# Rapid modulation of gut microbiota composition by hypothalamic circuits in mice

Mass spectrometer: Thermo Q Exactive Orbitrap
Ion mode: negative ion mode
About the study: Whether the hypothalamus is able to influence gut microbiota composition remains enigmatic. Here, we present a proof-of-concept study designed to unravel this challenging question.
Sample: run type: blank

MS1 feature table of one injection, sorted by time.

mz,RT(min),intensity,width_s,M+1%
91.0269,21.91,3.7e5,23,-
90.9809,21.96,4.6e5,29,-
146.9397,22.17,1.6e5,35,-
90.9825,22.23,2.2e5,19,-
68.9958,22.39,2.7e5,26,-
91.0044,22.44,2.4e8,23,2
128.0366,22.44,4.1e6,52,6
135.0326,22.44,7.2e5,193,8
90.9812,22.55,4.6e5,32,-
160.8431,22.61,3.5e6,119,-
91.0016,22.61,1.7e6,68,-
91.0285,22.61,2.9e5,16,-
170.8343,22.61,2.1e5,42,-
112.0530,22.66,5.9e5,527,-
68.9958,22.66,2.6e5,23,-
91.0276,22.77,4.4e5,61,-
90.9817,22.77,2.7e5,26,-
255.8221,22.82,2.8e5,93,-
61.9883,22.88,5.0e6,23,-
91.0044,22.98,2.2e8,32,3
128.0367,23.04,4.3e6,19,-
91.0278,23.20,3.9e5,26,-
157.0129,23.25,3.0e5,404,-
61.9883,23.30,5.3e6,16,-
90.9817,23.36,3.6e5,13,-
130.0885,23.36,1.6e5,16,-
91.0017,23.41,1.8e6,80,-
89.0251,23.46,3.6e6,35,-
174.0029,23.46,3.2e5,192,-
225.0621,23.46,3.0e5,789,-
91.0044,23.52,2.3e8,13,2
128.0366,23.57,3.4e6,26,-
116.0367,23.57,1.7e5,32,-
91.0044,23.62,2.4e8,45,2
105.0205,23.62,5.8e5,379,-
102.0206,23.62,1.9e5,22,-
68.9958,23.68,3.0e5,35,-
91.0015,23.73,2.1e6,64,-
90.9813,23.78,4.6e5,19,-
192.9296,23.84,3.6e5,58,-
90.9980,23.84,2.2e5,35,-
245.8948,23.89,1.2e6,87,-
226.9096,23.89,1.8e5,71,-
243.8993,23.94,3.3e6,122,-
91.0273,23.94,4.5e5,48,-
90.9806,23.94,3.7e5,10,-
61.9883,24.00,5.4e6,74,-
92.0077,24.00,5.3e6,23,-
89.0251,24.00,3.7e6,135,-
91.0044,24.27,2.3e8,23,2
128.0366,24.43,3.5e6,26,-
91.0276,24.48,4.2e5,35,-
141.8690,24.54,2.6e5,225,-
91.0044,24.59,2.3e8,29,-
128.0366,24.59,2.6e6,35,-
163.0260,24.59,1.6e5,109,-
91.0044,24.86,2.3e8,42,2
128.0366,25.02,3.0e6,19,-
90.9819,25.02,3.2e5,19,-
228.9991,25.02,1.8e5,112,-
91.0140,25.02,1.7e5,38,-
91.0044,25.07,2.0e8,13,-
146.9398,25.23,1.9e5,218,-
241.8992,25.28,2.2e6,173,-
68.9958,25.34,4.1e5,61,-
91.0276,25.34,3.9e5,29,-
197.8904,25.39,2.3e5,218,-
128.0366,25.44,2.5e6,35,-
129.0570,25.44,2.0e5,163,-
188.8956,25.44,1.7e5,192,-
91.0044,25.50,2.1e8,19,-
214.8807,25.50,8.9e6,202,-
189.8590,25.50,8.0e6,256,-
61.9883,25.50,6.2e6,38,-
216.8772,25.50,2.5e6,199,3
191.8559,25.50,1.3e6,253,-
209.9496,25.50,2.2e5,282,-
160.8431,25.55,3.8e6,80,-
212.8853,25.55,5.1e5,199,-
91.0004,25.60,5.9e5,35,-
91.0045,25.71,1.9e8,13,-
187.8619,25.82,1.3e7,304,-
93.0086,25.82,2.1e6,13,-
185.8665,25.82,8.0e5,253,-
240.9024,25.82,2.0e5,173,-
170.8343,25.82,1.8e5,102,-
180.9006,25.82,1.6e5,218,-
146.9672,25.87,1.2e7,369,-
186.8984,25.87,5.4e5,195,-
122.8956,25.87,3.7e5,195,-
207.9192,25.87,2.2e5,227,-
90.9810,25.98,4.0e5,22,-
159.8797,26.08,9.9e5,247,-
90.9826,26.08,2.3e5,26,-
188.8623,26.14,3.8e5,246,-
168.8880,26.14,3.1e5,192,-
224.9091,26.14,1.8e5,179,-
91.0271,26.19,3.3e5,22,-
68.9958,26.24,4.7e5,48,-
91.0044,26.30,2.2e8,38,-
128.0366,26.30,4.3e6,16,-
93.0086,26.30,2.1e6,80,-
61.9883,26.35,6.8e6,16,-
160.8431,26.35,4.0e6,54,-
91.0016,26.35,1.6e6,67,-
90.9813,26.35,3.6e5,118,-
91.0285,26.35,2.5e5,19,-
215.8811,26.35,2.5e5,202,-
213.8839,26.40,2.4e5,214,-
182.9978,26.46,1.5e5,122,-
91.0019,26.51,1.5e6,32,-
162.8402,26.62,4.1e6,301,-
80.9753,26.62,8.8e5,378,-
164.8371,26.67,1.3e6,211,-
161.8768,26.67,6.4e5,250,-
141.8691,26.67,4.4e5,234,-
68.9958,26.72,5.0e5,32,-
90.9830,26.72,1.9e5,16,-
166.8341,26.78,1.6e5,249,-
143.8662,26.83,2.8e5,151,-
146.9672,26.88,1.4e7,58,-
90.9800,26.88,1.7e5,19,-
68.9957,26.94,5.2e5,13,-
91.0275,26.94,3.8e5,58,-
92.0077,27.04,4.1e6,121,-
128.0366,27.04,2.4e6,38,-
190.8595,27.04,2.0e5,243,-
235.9539,27.10,3.2e5,185,-
158.8478,27.10,3.0e5,297,-
89.0251,27.15,2.5e6,121,-
186.8649,27.15,1.6e5,189,-
91.0149,27.20,1.6e5,32,-
90.9820,27.26,1.9e5,26,-
157.9773,27.31,2.0e5,179,-
91.0044,27.36,1.7e8,26,-
262.8829,27.36,1.6e5,182,-
374.8799,27.42,1.7e5,160,-
91.0277,27.47,3.2e5,42,-
401.8988,27.47,2.4e5,153,-
182.9976,27.52,1.8e5,99,-
68.9958,27.63,5.9e5,38,-
91.0268,27.63,1.9e5,29,-
91.0044,27.68,1.6e8,26,-
208.9351,27.68,1.9e5,195,-
218.8767,27.79,2.2e5,205,-
128.0366,27.84,1.9e6,42,-
316.9212,27.84,6.2e5,160,-
157.0128,27.90,1.6e5,61,-
182.9827,27.95,2.6e5,70,-
91.0015,28.00,1.1e6,57,-
91.0044,28.06,1.5e8,48,-
61.9883,28.06,1.0e7,35,-
90.9805,28.21,2.6e5,38,-
164.8371,28.27,1.2e6,64,4
257.8192,28.27,7.8e5,115,-
182.9814,28.27,3.1e5,89,-
259.8158,28.27,2.6e5,121,-
182.9808,28.27,2.3e5,48,-
61.9883,28.32,1.1e7,13,-
86.0001,28.32,8.5e5,102,-
255.8221,28.32,7.7e5,105,-
68.9958,28.32,7.0e5,22,-
206.9223,28.32,2.0e5,172,-
332.8952,28.32,2.0e5,182,-
146.9672,28.37,1.5e7,137,-
128.0366,28.37,2.0e6,35,-
93.0086,28.37,1.4e6,26,-
231.9438,28.37,1.3e6,191,-
248.9219,28.37,8.7e5,169,-
182.9972,28.37,2.4e5,92,-
121.9454,28.43,1.0e6,128,-
289.9020,28.43,3.1e5,185,-
68.9957,28.59,7.5e5,13,-
61.9883,28.64,1.1e7,29,-
128.0366,28.64,1.8e6,32,-
91.0044,28.80,1.2e8,22,-
162.9410,28.80,9.1e5,105,-
68.9958,28.90,9.0e5,64,-
80.9752,28.90,8.4e5,22,-
91.0045,29.06,1.1e8,13,2
61.9883,29.06,9.9e6,22,0
121.9454,29.12,1.2e6,76,-
132.9930,29.12,6.3e5,198,-
61.9883,29.17,1.1e7,25,-
91.0013,29.17,8.0e5,48,-
61.9884,29.28,1.0e7,13,-
160.8431,29.33,1.8e6,38,-
128.0366,29.38,1.7e6,67,-
146.9672,29.44,1.3e7,19,-
149.9956,29.44,4.5e6,143,-
66.0097,29.44,3.5e5,127,-
80.9753,29.49,9.1e5,42,-
68.9955,29.49,8.3e5,13,-
80.9752,29.59,8.1e5,19,-
86.0001,29.65,1.1e6,41,-
68.9958,29.75,8.1e5,19,-
61.9883,29.81,1.0e7,51,0
182.9820,29.81,4.3e5,106,-
90.9816,29.86,1.6e5,16,-
91.0044,30.08,8.3e7,13,-
149.9956,30.08,5.0e6,23,-
86.0002,30.08,1.2e6,13,-
80.9753,30.08,1.1e6,26,-
132.8691,30.08,6.2e5,64,-
128.0366,30.13,1.4e6,45,-
121.9454,30.13,1.1e6,39,-
229.0038,30.13,1.8e5,277,-
68.9958,30.24,9.7e5,45,-
149.9956,30.29,5.1e6,13,-
92.0079,30.29,1.8e6,19,-
80.9753,30.29,1.0e6,22,-
91.0017,30.34,6.0e5,42,-
82.9724,30.34,4.1e5,192,-
92.9287,30.40,8.0e5,109,-
90.9808,30.40,1.5e5,39,-
61.9883,30.50,8.8e6,10,-
132.8691,30.50,6.1e5,26,-
91.0044,30.67,8.4e7,36,-
61.9883,30.67,9.0e6,16,-
66.0097,30.67,4.4e5,77,-
182.9980,30.67,3.3e5,178,-
80.9752,30.72,1.2e6,62,-
68.9958,30.72,9.8e5,13,-
132.9931,30.72,7.5e5,97,-
133.0155,30.77,5.6e5,157,-
149.9956,30.83,5.4e6,26,-
121.9454,30.83,1.1e6,29,-
128.0366,30.88,1.4e6,39,-
82.9723,30.94,4.6e5,62,-
146.9672,31.04,9.0e6,36,-
61.9883,31.04,8.9e6,36,-
133.0155,31.04,5.4e5,49,-
83.0255,31.10,4.3e5,212,-
91.0016,31.15,5.5e5,36,-
91.0044,31.37,7.3e7,13,0
132.8691,31.42,7.2e5,42,-
90.9812,31.42,1.7e5,58,-
91.0014,31.53,6.1e5,61,-
68.9958,31.64,9.9e5,13,-
91.0044,31.69,7.9e7,42,0
80.9753,31.69,1.1e6,42,-
82.9724,31.91,4.5e5,26,-
83.0255,31.91,3.9e5,23,-
125.9301,31.91,2.2e5,187,-
146.9672,31.96,1.0e7,52,-
182.9822,32.01,4.7e5,55,-
128.0366,32.18,1.4e6,26,-
89.0251,32.18,1.0e6,39,-
61.9883,32.28,9.8e6,55,-
146.9672,32.34,1.0e7,42,-
149.9956,32.39,5.6e6,36,-
82.9723,32.39,4.2e5,42,-
90.9814,32.39,1.6e5,16,-
80.9753,32.45,1.0e6,29,-
68.9958,32.56,9.9e5,71,-
89.0251,32.77,9.5e5,16,-
132.8691,32.83,1.0e6,33,-
